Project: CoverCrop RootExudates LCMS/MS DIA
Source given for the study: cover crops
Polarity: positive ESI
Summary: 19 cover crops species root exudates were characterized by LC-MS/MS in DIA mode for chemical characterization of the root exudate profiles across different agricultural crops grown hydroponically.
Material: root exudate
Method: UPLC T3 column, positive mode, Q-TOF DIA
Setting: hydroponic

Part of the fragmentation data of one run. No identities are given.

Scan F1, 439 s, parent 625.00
intense (30-100%): 262.1779, 286.2536, 431.2614, 505.3349, 513.2838
moderate (5-30%): 84.9600, 91.0545, 130.1590, 134.0602, 152.0691, 201.0470, 228.1389, 266.1917, 268.2059, 279.0943, 280.2059, 284.2372, 298.2534, 300.2678, 333.2041, 357.1646, 357.2038, 438.2260, 453.2453, 506.3375, 514.2863, 569.2019, 617.3147

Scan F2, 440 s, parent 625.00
intense (30-100%): 262.1784, 431.2624, 505.3349, 513.2853
moderate (5-30%): 84.9600, 91.0554, 105.0710, 111.0444, 134.0609, 152.0698, 201.0471, 266.1915, 268.2073, 279.0943, 280.2064, 284.2377, 286.2530, 298.2532, 300.2689, 333.2049, 357.2044, 436.2101, 438.2265, 453.2449, 506.3392, 514.2895, 569.2019, 617.3164

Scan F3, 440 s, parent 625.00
intense (30-100%): 262.1780, 431.2608, 436.2100, 505.3346
moderate (5-30%): 84.9595, 91.0544, 134.0606, 152.0698, 201.0475, 268.2054, 271.2079, 272.2574, 279.0944, 280.2064, 284.2387, 286.2538, 298.2531, 300.2688, 333.2041, 357.2035, 437.2156, 438.2232, 453.2447, 506.3381, 513.2876, 560.2484, 569.2015, 617.3162

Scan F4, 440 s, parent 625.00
intense (30-100%): 436.2099, 505.3349
moderate (5-30%): 84.9601, 134.0608, 152.0702, 201.0475, 262.1779, 279.0943, 282.1878, 286.2534, 298.2537, 300.2692, 357.2027, 431.2616, 437.2133, 438.2224, 506.3387, 513.2858, 569.2009, 617.3156
faint (0-5%): 105.0699, 253.1954, 268.2069, 271.2074, 272.2568, 418.3325, 453.2452, 560.2473

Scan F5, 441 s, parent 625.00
intense (30-100%): 436.2098
moderate (5-30%): 282.1859, 437.2132, 438.2185, 505.3350
faint (0-5%): 134.0606, 324.1962

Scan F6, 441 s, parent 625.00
intense (30-100%): 436.2101
moderate (5-30%): 282.1859, 324.1964, 414.2278, 437.2147, 505.3347
faint (0-5%): 105.0701, 190.0864, 438.2184

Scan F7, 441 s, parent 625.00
intense (30-100%): 436.2100
moderate (5-30%): 282.1859, 324.1965, 414.2278, 437.2135, 505.3353

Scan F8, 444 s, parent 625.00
intense (30-100%): 436.2099
moderate (5-30%): 134.0607, 222.1282, 282.1859, 335.2218, 437.2133, 438.2208, 505.3349, 506.3385, 511.1577, 512.1614
faint (0-5%): 152.0697, 286.2533, 324.1971

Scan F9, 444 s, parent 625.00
intense (30-100%): 335.2223, 436.2102, 505.3357, 511.1582
moderate (5-30%): 84.9603, 105.0702, 134.0605, 149.0238, 152.0704, 201.0476, 207.0665, 222.1284, 265.1078, 268.2068, 279.0946, 282.1877, 286.2534, 298.2535, 388.2123, 437.2141, 438.2242, 445.2707, 467.2630, 485.3222, 503.2494, 506.3384, 512.1616, 549.3602

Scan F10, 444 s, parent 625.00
intense (30-100%): 505.3351, 511.1582
moderate (5-30%): 84.9598, 134.0606, 149.0237, 152.0703, 189.0568, 201.0477, 207.0657, 207.1049, 222.1284, 223.1321, 265.1079, 279.0952, 286.2542, 297.0405, 298.2549, 335.2221, 355.0829, 388.2130, 436.2105, 437.2155, 438.2257, 471.1656, 485.3240, 506.3382, 512.1618, 549.3599

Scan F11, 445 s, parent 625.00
intense (30-100%): 511.1578
moderate (5-30%): 134.0603, 149.0240, 152.0699, 189.0557, 207.0658, 222.1284, 265.1078, 286.2541, 297.0395, 298.2546, 335.2211, 355.0815, 388.2125, 436.2104, 471.1660, 485.3218, 505.3350, 506.3387, 512.1616, 549.3602
faint (0-5%): 84.9602, 201.0466, 279.0948, 413.1241, 438.2264, 453.1146, 513.1639

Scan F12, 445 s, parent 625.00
intense (30-100%): 511.1581
moderate (5-30%): 149.0238, 189.0563, 207.0659, 222.1284, 265.1077, 297.0404, 335.2211, 355.0818, 471.1660, 505.3350, 512.1618
faint (0-5%): 134.0605, 152.0695, 286.2531, 413.1238, 436.2099, 453.1148, 485.3229, 513.1647, 549.3608

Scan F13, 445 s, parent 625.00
intense (30-100%): 511.1582
moderate (5-30%): 149.0238, 189.0561, 207.0657, 222.1286, 265.1079, 297.0407, 355.0818, 471.1660, 485.3228, 505.3353, 512.1616
faint (0-5%): 286.2537, 413.1242, 453.1148, 513.1645, 549.3616

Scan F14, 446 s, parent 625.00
intense (30-100%): 511.1579
moderate (5-30%): 149.0238, 189.0560, 207.0655, 222.1283, 265.1078, 286.2540, 297.0400, 328.1918, 355.0816, 471.1646, 485.3238, 505.3349, 512.1619, 549.3608
faint (0-5%): 298.2542, 339.1941, 413.1241, 453.1152, 513.1642

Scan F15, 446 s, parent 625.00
intense (30-100%): 511.1579
moderate (5-30%): 84.9601, 149.0238, 189.0568, 201.0466, 207.0658, 222.1279, 265.1074, 279.0942, 286.2534, 297.0404, 298.2535, 328.1912, 339.1942, 355.0824, 413.1793, 429.1884, 471.1650, 485.3226, 505.3348, 512.1613, 549.3604
faint (0-5%): 134.0607, 300.2690, 438.2266, 453.1153, 456.2364, 469.2932

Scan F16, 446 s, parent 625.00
intense (30-100%): 328.1914, 511.1582
moderate (5-30%): 84.9601, 134.0612, 149.0236, 152.0685, 189.0567, 201.0475, 207.0662, 222.1283, 265.1073, 271.2071, 279.0942, 286.2531, 298.2536, 300.2687, 329.1951, 339.1934, 355.0813, 413.1784, 429.1886, 438.2254, 456.2364, 469.2956, 485.3227, 505.3342, 512.1615, 549.3604

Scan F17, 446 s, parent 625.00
intense (30-100%): 328.1913, 511.1584
moderate (5-30%): 84.9602, 134.0609, 149.0240, 152.0690, 201.0469, 207.0660, 252.1755, 265.1073, 271.2070, 279.0949, 286.2539, 298.2538, 329.1942, 352.1899, 413.1778, 429.1898, 438.2265, 454.2198, 456.2364, 457.2411, 469.2937, 485.3229, 505.3346, 511.2727, 512.1618, 549.3613

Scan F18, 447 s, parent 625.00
intense (30-100%): 328.1915, 429.1897, 456.2359, 511.1580
moderate (5-30%): 84.9600, 134.0605, 149.0241, 152.0686, 201.0466, 207.0663, 252.1753, 253.1938, 265.1074, 271.2068, 279.0945, 286.2528, 298.2539, 329.1938, 352.1887, 413.1787, 438.2255, 454.2211, 485.3214, 505.3334, 511.2697, 512.1613, 549.3614, 615.3513

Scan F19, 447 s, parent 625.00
intense (30-100%): 328.1912, 456.2362, 511.1582
moderate (5-30%): 84.9601, 134.0600, 149.0240, 152.0691, 201.0473, 207.0662, 222.1280, 252.1757, 253.1923, 265.1075, 271.2067, 279.0941, 286.2536, 298.2536, 333.1697, 352.1896, 413.1803, 429.1894, 438.2256, 505.3323, 511.2706, 512.1605, 513.2841, 549.3594, 615.3477

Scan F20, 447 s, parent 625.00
intense (30-100%): 511.1577
moderate (5-30%): 84.9602, 134.0604, 149.0241, 152.0686, 201.0466, 207.0661, 222.1281, 252.1755, 253.1908, 265.1073, 271.2060, 279.0939, 286.2533, 298.2538, 300.2695, 328.1917, 333.1700, 352.1891, 373.1991, 429.1892, 438.2259, 456.2359, 512.1614, 513.2839, 549.3605, 593.3871, 615.3489

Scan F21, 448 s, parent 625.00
intense (30-100%): 511.1580
moderate (5-30%): 84.9601, 134.0604, 149.0233, 152.0689, 201.0473, 207.0659, 222.1280, 252.1753, 253.1893, 265.1081, 271.2072, 279.0940, 286.2533, 298.2541, 300.2687, 328.1908, 352.1891, 438.2260, 456.2361, 503.3019, 511.2701, 512.1614, 513.2834, 549.3611, 593.3871, 601.3729, 615.3499

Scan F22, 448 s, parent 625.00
intense (30-100%): 352.1891, 511.1581
moderate (5-30%): 84.9599, 134.0608, 149.0240, 152.0693, 201.0467, 207.0655, 222.1282, 252.1755, 265.1074, 268.2068, 271.2075, 279.0939, 286.2536, 298.2541, 300.2690, 335.2193, 373.1979, 438.2255, 456.2373, 469.3298, 512.1620, 549.3597, 593.3862, 601.3739, 615.3492, 619.3830

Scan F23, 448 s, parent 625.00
intense (30-100%): 352.1886, 511.1571
moderate (5-30%): 84.9602, 134.0604, 152.0683, 201.0470, 207.0658, 222.1281, 252.1752, 257.1149, 265.1066, 277.1789, 279.0941, 286.2531, 298.2537, 300.2692, 353.1919, 373.1994, 438.2244, 456.2359, 469.3298, 503.3073, 512.1611, 549.3602, 593.3855, 601.3724, 615.3499, 619.3832

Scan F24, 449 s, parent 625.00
intense (30-100%): 134.0602, 352.1885, 511.1579, 601.3737
moderate (5-30%): 84.9601, 152.0691, 201.0462, 222.1283, 235.1335, 252.1763, 257.1154, 265.1079, 277.1787, 279.0945, 286.2538, 298.2538, 300.2686, 353.1920, 373.1985, 436.2085, 438.2251, 469.3306, 503.3035, 512.1624, 547.2744, 593.3867, 615.3503, 619.3853

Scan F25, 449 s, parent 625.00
intense (30-100%): 134.0600, 352.1889, 511.1574, 593.3867
moderate (5-30%): 84.9600, 91.0541, 105.0704, 152.0693, 201.0472, 222.1272, 235.1330, 252.1755, 256.2068, 257.1152, 279.0948, 286.2535, 298.2535, 300.2689, 353.1913, 373.1988, 436.2097, 438.2244, 469.3284, 503.3020, 547.2738, 601.3727, 615.3508, 619.3815

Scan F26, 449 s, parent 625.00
intense (30-100%): 84.9599, 134.0605, 152.0689, 201.0459, 279.0944, 286.2540, 300.2692, 352.1886, 394.2744, 503.3027, 511.1584, 593.3867, 615.3522
moderate (5-30%): 91.0548, 222.1280, 235.1341, 252.1752, 256.2067, 257.1163, 298.2536, 353.1912, 359.1852, 373.1981, 436.2093, 438.2249, 495.2736, 497.3203, 547.2739

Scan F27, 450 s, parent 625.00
intense (30-100%): 84.9599, 134.0607, 152.0705, 201.0471, 252.1749, 279.0946, 286.2532, 298.2544, 300.2690, 352.1891, 355.1883, 394.2748, 503.3083, 593.3873, 615.3524, 622.4111
moderate (5-30%): 91.0548, 105.0706, 256.2068, 268.2065, 335.2177, 349.1984, 359.1844, 436.2108, 438.2248, 469.2944, 495.3081, 547.2736

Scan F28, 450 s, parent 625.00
intense (30-100%): 84.9598, 134.0606, 152.0707, 355.1897, 622.4134
moderate (5-30%): 81.0706, 91.0547, 95.0863, 98.9849, 105.0708, 115.0542, 201.0471, 228.0866, 252.1775, 268.2069, 279.0946, 286.2547, 298.2526, 300.2698, 349.2005, 352.1907, 359.1854, 394.2754, 438.2274, 503.3160, 593.3893, 615.3525, 623.4165

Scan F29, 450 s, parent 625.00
intense (30-100%): 134.0603, 152.0707, 355.1888, 622.4108, 623.4135
moderate (5-30%): 84.9602, 91.0546, 115.0541, 119.0861, 135.0634, 153.0730, 201.0469, 228.0856, 252.1755, 268.2064, 279.0947, 286.2537, 298.2534, 300.2682, 349.1986, 356.1917, 359.1846, 394.2743, 438.2267, 469.2938, 503.3145, 593.3860, 615.3508

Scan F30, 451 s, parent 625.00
intense (30-100%): 134.0605, 152.0707, 355.1883, 622.4105, 623.4145
moderate (5-30%): 84.9600, 91.0548, 116.0517, 135.0640, 153.0739, 201.0475, 252.1762, 268.2062, 279.0938, 286.2547, 298.2533, 300.2688, 356.1917, 359.1843, 387.1796, 438.2265, 453.3338, 471.3474, 503.3155, 550.7740, 551.2764, 593.3872, 615.3511

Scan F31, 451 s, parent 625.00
intense (30-100%): 134.0605, 152.0710, 355.1888, 622.4113, 623.4147
moderate (5-30%): 84.9603, 91.0552, 115.0545, 135.0639, 153.0736, 201.0471, 252.1768, 268.2064, 279.0943, 286.2529, 300.2701, 356.1919, 359.1843, 387.1790, 429.1904, 438.2283, 471.3452, 503.3179, 550.7727, 551.2772, 590.2085, 593.3873, 615.3496

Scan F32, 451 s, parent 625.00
intense (30-100%): 134.0606, 152.0708, 355.1883, 622.4109, 623.4139
moderate (5-30%): 84.9601, 91.0550, 115.0549, 135.0640, 153.0732, 201.0472, 268.2065, 279.0941, 286.2538, 298.2538, 300.2702, 337.1653, 356.1924, 359.1829, 387.1790, 429.1901, 436.2101, 438.2253, 503.3182, 550.7736, 590.2078, 593.3885, 615.3506

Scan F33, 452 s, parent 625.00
intense (30-100%): 134.0604, 152.0708, 355.1884, 622.4105
moderate (5-30%): 84.9602, 91.0544, 153.0733, 201.0466, 268.2065, 279.0937, 286.2530, 298.2538, 300.2684, 333.2050, 335.2191, 337.1653, 357.1694, 359.1838, 387.1794, 429.1894, 436.2106, 437.2180, 438.2256, 495.3058, 503.3177, 593.3862, 615.3505, 623.4146

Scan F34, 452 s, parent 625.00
intense (30-100%): 134.0604, 152.0707, 337.1654, 355.1884, 387.1778, 436.2100, 622.4102
moderate (5-30%): 84.9601, 91.0546, 201.0470, 265.1804, 279.0935, 286.2534, 298.2532, 300.2690, 333.2048, 335.2194, 357.1692, 359.1833, 399.1999, 429.1889, 437.2148, 438.2247, 495.3062, 503.3163, 537.2947, 615.3492, 623.4127

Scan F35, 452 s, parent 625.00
intense (30-100%): 134.0605, 152.0707, 337.1656, 387.1790, 436.2108, 438.2256, 615.3510, 622.4106
moderate (5-30%): 84.9601, 123.1177, 167.1078, 201.0473, 265.1800, 266.1880, 279.0946, 286.2540, 298.2540, 300.2693, 335.2201, 355.1889, 399.2003, 429.1888, 437.2148, 485.2882, 495.3069, 503.3175, 537.2951, 616.3552

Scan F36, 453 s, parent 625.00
intense (30-100%): 134.0601, 152.0702, 265.1804, 337.1653, 387.1780, 399.2002, 436.2101, 438.2259, 615.3511
moderate (5-30%): 84.9601, 167.1071, 201.0475, 266.1887, 279.0941, 286.2537, 293.1766, 298.2534, 300.2703, 335.2195, 355.1890, 394.1997, 429.1892, 439.2302, 461.3011, 485.2892, 495.3067, 503.3199, 616.3539

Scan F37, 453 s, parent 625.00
intense (30-100%): 134.0606, 152.0699, 438.2256, 615.3502
moderate (5-30%): 84.9601, 91.0550, 123.1171, 167.1068, 201.0474, 265.1793, 266.1881, 267.1749, 279.0937, 286.2534, 298.2529, 300.2690, 333.2039, 335.2196, 337.1661, 341.2099, 387.1782, 392.2589, 394.1999, 399.1996, 436.2108, 439.2289, 485.2914, 616.3534

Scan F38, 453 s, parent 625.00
intense (30-100%): 438.2256, 615.3503
moderate (5-30%): 84.9604, 134.0603, 152.0702, 201.0468, 265.1798, 271.2069, 279.0943, 300.2689, 387.1788, 392.2587, 394.1991, 395.2020, 399.2007, 439.2292, 485.2908, 591.3005, 616.3530
faint (0-5%): 123.1178, 267.1753, 286.2552, 298.2543, 335.2202, 337.1654, 393.2626, 409.2730, 436.2105

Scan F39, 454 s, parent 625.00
intense (30-100%): 438.2255, 615.3508
moderate (5-30%): 134.0603, 152.0706, 201.0475, 271.2065, 300.2686, 392.2589, 394.1996, 399.2001, 439.2289, 485.2935, 616.3541
faint (0-5%): 84.9599, 279.0948, 395.2019, 413.3042, 420.2149, 591.2989, 617.3591

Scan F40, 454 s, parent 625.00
intense (30-100%): 134.0603, 152.0708, 438.2255, 615.3508
moderate (5-30%): 201.0472, 253.1946, 271.2062, 279.0939, 300.2692, 392.2589, 394.1992, 399.2001, 413.3055, 420.2144, 431.3160, 439.2287, 616.3546, 617.3555, 620.3951
faint (0-5%): 84.9601, 153.0738, 395.2019, 465.2825, 469.3307, 485.2899

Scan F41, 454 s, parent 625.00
intense (30-100%): 134.0605, 152.0710, 438.2259, 615.3508, 616.3547
moderate (5-30%): 84.9601, 135.0640, 153.0733, 201.0475, 236.1449, 253.1954, 271.2073, 300.2696, 392.2592, 394.1998, 399.2000, 400.2047, 413.3048, 420.2158, 428.1559, 431.3163, 439.2291, 469.3290, 485.3236, 487.3403, 617.3578, 620.3936, 621.3984

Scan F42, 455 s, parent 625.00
intense (30-100%): 134.0606, 152.0709, 438.2255, 615.3511
moderate (5-30%): 135.0644, 153.0740, 236.1440, 253.1948, 271.2066, 279.0944, 300.2692, 394.1992, 399.1998, 400.2055, 413.3058, 420.2153, 428.1554, 431.3152, 439.2296, 469.3297, 485.3218, 487.3415, 616.3544, 617.3575, 620.3946, 621.3971
faint (0-5%): 84.9605, 451.3197

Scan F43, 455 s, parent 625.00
intense (30-100%): 134.0603, 152.0708, 438.2256, 615.3511
moderate (5-30%): 135.0638, 153.0736, 236.1440, 271.2066, 279.0941, 300.2688, 394.1990, 399.1996, 400.2057, 413.3060, 420.2151, 428.1562, 431.3151, 439.2285, 451.3205, 469.3302, 485.3223, 487.3416, 601.3741, 616.3538, 617.3558, 619.3845, 620.3945, 621.3981

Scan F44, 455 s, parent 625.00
intense (30-100%): 134.0605, 152.0711, 615.3511
moderate (5-30%): 119.0861, 135.0636, 153.0735, 201.0470, 236.1441, 271.2069, 279.0945, 300.2690, 312.2695, 341.2096, 373.1993, 399.2000, 400.2079, 420.2152, 438.2253, 451.3207, 456.2361, 469.3301, 485.3217, 487.3425, 601.3735, 602.3789, 616.3544, 619.3840, 620.3932

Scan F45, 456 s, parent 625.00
intense (30-100%): 134.0604, 152.0707
moderate (5-30%): 119.0856, 135.0645, 153.0733, 201.0473, 236.1442, 279.0941, 300.2693, 312.2686, 341.2094, 353.1749, 373.1987, 399.2003, 400.2085, 420.2152, 421.2192, 438.2245, 451.3199, 456.2367, 469.3296, 487.3394, 601.3734, 602.3781, 615.3505, 616.3535, 619.3842, 620.3917

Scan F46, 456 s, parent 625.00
intense (30-100%): 134.0605, 152.0708, 341.2095, 420.2152, 601.3738
moderate (5-30%): 116.0516, 119.0860, 145.1015, 201.0472, 236.1438, 279.0938, 300.2692, 312.2693, 342.2123, 353.1743, 373.1993, 400.2091, 421.2187, 437.1950, 438.2243, 451.3209, 456.2363, 457.2397, 469.3308, 602.3784, 615.3498, 619.3840, 620.3903

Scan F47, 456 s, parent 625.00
intense (30-100%): 134.0606, 152.0707, 341.2093, 353.1742, 420.2152, 601.3743
moderate (5-30%): 84.9603, 91.0552, 119.0859, 135.0646, 145.1019, 201.0482, 236.1440, 300.2697, 312.2692, 342.2130, 373.1995, 421.2184, 437.1951, 438.2233, 451.3199, 456.2367, 457.2402, 469.3299, 497.3236, 602.3782, 619.3857, 620.3904

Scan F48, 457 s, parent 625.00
intense (30-100%): 134.0604, 152.0703, 341.2092, 353.1735, 420.2153, 456.2363
moderate (5-30%): 84.9600, 119.0858, 201.0470, 236.1444, 256.2061, 279.0945, 300.2688, 312.2692, 342.2126, 354.1812, 373.1985, 409.1833, 421.2182, 437.1937, 438.2252, 451.3210, 457.2414, 469.3306, 497.3222, 601.3729, 602.3764, 619.3846

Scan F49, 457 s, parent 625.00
intense (30-100%): 134.0605, 152.0705, 341.2097, 353.1732, 373.1989, 420.2149, 456.2360
moderate (5-30%): 84.9602, 91.0549, 119.0858, 145.1015, 201.0472, 236.1442, 256.2065, 268.2068, 279.0945, 300.2684, 312.2696, 333.2054, 342.2130, 345.2047, 354.1776, 409.1844, 437.1947, 438.2236, 497.3226, 601.3724, 619.3834

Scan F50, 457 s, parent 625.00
intense (30-100%): 134.0605, 152.0697, 312.2692, 341.2094, 353.1732, 373.1998, 420.2150, 456.2365
moderate (5-30%): 84.9599, 91.0544, 119.0859, 145.1015, 201.0476, 236.1439, 256.2075, 268.2062, 279.0947, 298.2538, 300.2688, 333.2060, 342.2131, 345.2050, 357.2056, 409.1834, 438.2240, 457.2411, 497.3226, 601.3749

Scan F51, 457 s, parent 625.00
intense (30-100%): 84.9603, 134.0603, 152.0700, 201.0471, 279.0944, 300.2694, 341.2095, 345.2044, 353.1732, 373.1990, 456.2366, 457.2404, 497.3229
moderate (5-30%): 91.0541, 105.0705, 119.0862, 145.1013, 256.2065, 268.2065, 298.2539, 312.2697, 333.2055, 357.2046, 374.2023, 397.1847, 409.1836, 454.2195, 495.2726
